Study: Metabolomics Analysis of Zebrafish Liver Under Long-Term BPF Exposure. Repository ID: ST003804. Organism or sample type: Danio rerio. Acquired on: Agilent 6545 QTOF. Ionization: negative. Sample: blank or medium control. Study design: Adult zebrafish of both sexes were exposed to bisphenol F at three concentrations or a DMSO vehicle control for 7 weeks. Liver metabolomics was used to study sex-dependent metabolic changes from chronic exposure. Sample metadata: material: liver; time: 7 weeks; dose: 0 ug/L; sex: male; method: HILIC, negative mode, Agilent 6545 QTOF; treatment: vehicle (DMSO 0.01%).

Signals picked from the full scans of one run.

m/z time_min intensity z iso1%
185.0 2.32 4.2e2 - -
103.0 2.33 1.2e3 - -
231.1 2.35 7.0e2 - -
208.9 2.35 5.3e2 - -
73.0 2.35 4.4e2 - -
537.2 2.37 1.3e3 1 28
97.0 2.38 6.2e2 - -
263.0 2.40 1.4e3 - -
87.0 2.40 6.9e2 - -
143.1 2.40 5.5e2 - -
189.0 2.45 9.2e2 - -
143.1 2.45 4.8e2 - -
258.9 2.48 5.1e2 - -
336.9 2.50 9.6e2 - -
232.9 2.50 4.4e2 - -
311.2 2.52 7.7e2 - -
195.0 2.55 1.1e3 - -
432.0 2.55 9.1e2 - -
258.0 2.57 4.7e3 1 13
115.1 2.57 5.3e2 - -
220.1 2.58 7.5e2 - -
236.0 2.65 8.7e2 - -
531.1 2.67 1.2e3 - -
143.1 2.67 5.4e2 - -
178.0 2.68 1.9e3 - -
89.0 2.73 7.5e2 - -
329.1 2.73 7.5e2 - -
357.1 2.75 1.7e4 1 16
266.1 2.75 1.3e3 - -
312.1 2.75 6.1e2 - -
134.0 2.77 8.5e3 1 6
624.2 2.77 7.0e2 - -
87.0 2.77 4.9e2 - -
448.0 2.78 6.0e2 - -
221.0 2.83 3.6e3 - -
117.0 2.85 2.3e3 - -
149.0 2.85 5.9e2 - -
89.0 2.86 1.8e3 - -
395.0 2.86 7.3e2 - -
143.1 2.86 5.1e2 - -
263.0 2.90 8.4e3 1 9
91.0 2.90 1.1e3 - -
217.1 2.90 6.2e2 - -
115.1 2.91 6.0e2 - -
157.1 2.91 5.6e2 - -
166.0 2.93 9.3e3 1 5
340.0 2.93 5.7e2 - -
343.1 3.00 2.8e3 1 16
196.0 3.03 6.7e2 - -
157.1 3.06 4.8e2 - -
143.1 3.06 4.6e2 - -
115.1 3.10 6.4e2 - -
243.1 3.11 6.7e2 - -
111.0 3.13 3.8e3 - -
425.0 3.13 5.2e2 - -
279.0 3.13 4.9e2 - -
210.0 3.15 1.8e3 - -
196.0 3.16 1.6e3 - -
143.1 3.21 4.4e2 - -
305.0 3.23 2.2e3 - -
157.1 3.23 5.3e2 - -
166.1 3.26 2.9e3 - -
218.1 3.31 3.1e3 1 14
143.1 3.31 5.4e2 - -
101.0 3.31 4.2e2 - -
89.0 3.33 7.6e3 1 4
135.0 3.33 1.3e3 - -
210.1 3.35 9.0e2 - -
194.9 3.38 1.6e3 - -
389.1 3.40 1.6e3 1 18
250.1 3.40 1.3e3 - -
392.1 3.41 7.7e2 - -
73.0 3.46 1.1e3 - -
208.9 3.48 5.0e2 - -
145.0 3.49 2.5e3 - -
351.0 3.49 1.1e3 - -
115.1 3.49 5.5e2 - -
281.0 3.51 5.3e2 - -
177.0 3.53 3.3e3 1 8
127.0 3.53 1.1e3 - -
160.1 3.54 7.7e2 - -
87.0 3.54 4.3e2 - -
157.1 3.56 4.2e2 - -
232.9 3.61 4.3e2 - -
311.2 3.63 6.4e2 - -
87.0 3.63 4.3e2 - -
143.1 3.63 4.2e2 - -
369.1 3.64 8.5e2 - -
326.0 3.64 4.7e2 - -
152.0 3.69 9.9e3 1 5
157.1 3.69 4.7e2 - -
227.0 3.76 1.5e3 - -
229.0 3.76 5.7e2 - -
85.0 3.78 4.6e2 - -
173.0 3.79 1.5e3 - -
129.0 3.81 1.7e3 - -
111.0 3.83 6.7e2 - -
356.1 3.83 6.5e2 - -
344.0 3.83 5.5e2 - -
164.1 3.84 4.2e3 1 11
99.0 3.84 1.5e3 - -
113.0 3.84 7.8e2 - -
338.0 3.88 1.4e3 - -
154.9 3.89 4.7e2 - -
149.0 3.89 4.2e2 - -
157.1 3.91 4.2e2 - -
87.0 3.96 4.3e2 - -
293.2 3.98 5.0e2 - -
169.1 3.99 1.4e3 - -
178.1 4.03 5.6e3 1 7
116.1 4.03 2.4e3 - -
283.3 4.03 8.8e2 - -
91.0 4.04 3.4e3 - -
162.1 4.06 6.9e2 - -
384.2 4.09 8.7e2 - -
267.1 4.11 9.6e3 1 10
130.1 4.11 6.5e3 1 6
135.0 4.12 6.9e3 1 6
353.7 4.12 6.5e2 - -
535.2 4.12 5.6e2 - -
353.2 4.14 1.6e3 - -
707.3 4.14 1.5e3 1 34
158.1 4.17 5.4e2 - -
154.9 4.24 4.9e2 - -
320.1 4.27 9.8e2 - -
304.1 4.32 4.5e2 - -
207.1 4.34 5.2e2 - -
126.0 4.37 6.4e2 - -
317.0 4.39 4.7e2 - -
663.2 4.41 7.0e2 - -
336.9 4.41 6.5e2 - -
299.0 4.44 2.2e3 1 15
376.9 4.44 4.9e2 - -
242.1 4.49 4.5e2 - -
196.1 4.51 3.3e3 - -
91.0 4.51 2.0e3 - -
343.1 4.51 5.1e2 - -
150.0 4.52 7.7e2 - -
363.1 4.52 5.0e2 - -
247.1 4.54 5.1e2 - -
236.1 4.54 4.7e2 - -
125.0 4.56 3.7e4 1 2
196.1 4.56 1.5e4 1 7
128.0 4.56 4.7e3 - -
80.0 4.56 8.7e2 - -
370.0 4.56 7.3e2 - -
393.2 4.56 5.1e2 - -
346.1 4.56 4.9e2 - -
144.0 4.57 7.7e2 - -
189.0 4.59 3.7e3 - -
146.0 4.59 3.0e3 - -
138.0 4.59 8.6e2 - -
179.1 4.61 4.9e3 - -
151.0 4.61 1.8e3 - -
148.0 4.61 1.7e3 - -
159.1 4.62 1.5e3 - -
203.1 4.62 1.1e3 - -
187.1 4.62 4.9e2 - -
322.0 4.64 7.3e2 - -
332.9 4.64 6.2e2 - -
189.1 4.67 5.7e2 - -
115.1 4.69 4.6e2 - -
270.9 4.70 8.6e2 - -
302.0 4.70 5.8e2 - -
78.9 4.72 4.3e3 - -
252.9 4.72 2.6e3 - -
300.0 4.72 6.3e2 - -
80.9 4.74 5.2e3 - -
254.9 4.74 2.4e3 - -
272.9 4.74 8.4e2 - -
330.9 4.74 4.8e2 - -
143.0 4.74 4.7e2 - -
171.0 4.77 9.8e2 - -
110.0 4.80 8.3e2 - -
306.1 4.80 7.5e2 - -
336.9 4.80 6.0e2 - -
327.0 4.84 5.2e2 - -
173.0 4.85 4.6e3 1 10
153.0 4.85 1.2e3 - -
236.1 4.87 9.4e2 - -
154.9 4.87 8.0e2 - -
132.1 4.87 4.6e2 - -
211.0 4.89 1.9e3 - -
410.0 4.89 9.4e2 - -
215.1 4.89 6.2e2 - -
290.0 4.89 5.3e2 - -
116.1 4.90 3.1e3 - -
375.1 4.90 9.9e2 - -
105.0 4.92 1.1e3 - -
171.1 4.95 7.7e2 - -
256.0 4.95 4.9e2 - -
114.1 4.97 1.4e3 - -
346.9 4.97 6.4e2 - -
246.1 4.97 4.6e2 - -
229.0 4.99 6.1e2 - -
256.1 4.99 5.0e2 - -
97.0 5.00 6.3e3 - -
99.0 5.00 2.1e3 - -
282.1 5.00 1.4e3 - -
197.8 5.00 6.1e2 - -
